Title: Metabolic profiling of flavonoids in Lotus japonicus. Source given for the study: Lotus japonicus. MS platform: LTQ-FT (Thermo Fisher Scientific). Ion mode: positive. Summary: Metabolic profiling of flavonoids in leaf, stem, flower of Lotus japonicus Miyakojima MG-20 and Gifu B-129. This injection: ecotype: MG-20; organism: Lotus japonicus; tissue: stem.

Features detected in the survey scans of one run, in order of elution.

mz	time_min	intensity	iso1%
540.6128	48.46	3.3e4	-
818.9775	48.48	5.2e4	-
551.8562	48.48	2.7e4	-
380.0320	48.50	2.7e4	-
304.6404	48.52	1.6e4	-
842.4533	48.52	1.6e4	52
377.0413	48.52	1.4e4	-
266.2324	48.53	3.9e4	-
249.2059	48.53	3.6e4	-
562.8429	48.55	2.0e4	-
376.0379	48.57	7.3e4	-
374.5645	48.57	1.4e4	64
304.6407	48.58	1.6e4	-
235.1803	48.60	1.6e4	-
249.2058	48.64	3.7e4	-
1191.5780	48.69	2.4e4	-
271.1877	48.72	2.9e4	-
249.2058	48.74	3.9e4	-
1192.5806	48.74	1.9e4	-
266.2323	48.75	3.7e4	-
810.3939	48.76	6.7e4	-
1127.6887	48.76	1.7e4	-
562.3338	48.78	2.3e4	-
1075.5678	48.78	1.5e4	-
561.8394	48.82	8.0e4	-
811.9186	48.82	2.3e4	-
550.8483	48.82	2.0e4	-
377.0413	48.83	1.5e4	-
551.8549	48.84	1.9e4	-
249.2059	48.85	4.1e4	-
271.1878	48.89	2.8e4	-
380.0318	48.93	6.7e4	-
266.2324	48.94	3.8e4	-
235.1803	48.94	1.5e4	-
376.0380	48.99	6.9e4	-
235.1803	48.99	1.5e4	-
550.8484	49.00	2.1e4	-
271.1878	49.02	2.6e4	-
250.2075	49.03	4.7e4	-
378.0350	49.04	6.4e4	-
266.2324	49.08	3.7e4	-
978.3494	49.08	1.4e4	-
752.3333	49.08	1.4e4	-
540.9482	49.09	8.4e4	-
611.2874	49.09	2.8e4	-
379.0383	49.10	1.3e4	-
249.2059	49.13	3.8e4	-
559.3618	49.13	1.8e4	-
266.2324	49.15	3.4e4	-
1013.3867	49.15	1.5e4	-
810.3926	49.15	1.4e4	-
540.9459	49.15	4.1e4	-
1139.5990	49.15	3.8e4	-
249.2058	49.24	4.2e4	-
551.3514	49.25	4.9e4	-
378.0349	49.25	6.7e4	-
266.2324	49.25	3.6e4	-
235.1803	49.27	1.8e4	-
1075.3436	49.33	5.4e4	65
271.1877	49.33	2.8e4	-
816.9609	49.34	2.2e4	-
378.0349	49.35	6.7e4	-
1110.3807	49.35	5.1e4	-
266.2324	49.35	4.7e4	-
249.2059	49.35	4.5e4	-
827.4419	49.35	2.5e4	-
1115.3351	49.35	1.5e4	-
976.5087	49.38	3.2e4	17
1111.3839	49.38	3.0e4	42
324.5011	49.38	1.5e4	59
486.7507	49.40	8.1e4	49
995.4818	49.40	7.5e4	52
633.2917	49.40	6.2e4	36
974.4728	49.40	4.8e4	-
486.7445	49.40	3.7e4	46
811.4472	49.40	1.8e4	-
1077.3497	49.40	1.5e4	-
269.0962	49.40	1.5e4	25
665.3897	49.40	1.5e4	-
766.3057	49.40	1.4e4	-
271.1878	49.41	2.5e4	-
503.1546	49.41	1.7e4	-
324.5040	49.41	1.6e4	46
655.2742	49.41	1.3e4	-
378.0350	49.43	6.3e4	-
543.1472	49.43	3.9e4	-
1102.6586	49.43	1.6e4	-
817.9884	49.43	1.5e4	-
324.4986	49.43	1.5e4	49
828.4454	49.43	1.4e4	-
818.9815	49.44	3.2e4	-
1110.6628	49.44	2.6e4	-
1071.0004	49.44	2.5e4	-
521.1652	49.44	8.9e4	27
235.1804	49.44	1.5e4	-
539.1951	49.46	5.0e4	-
1058.3497	49.46	2.3e4	63
207.1590	49.47	6.8e4	-
1129.4377	49.49	1.7e4	-
485.1423	49.51	2.2e4	-
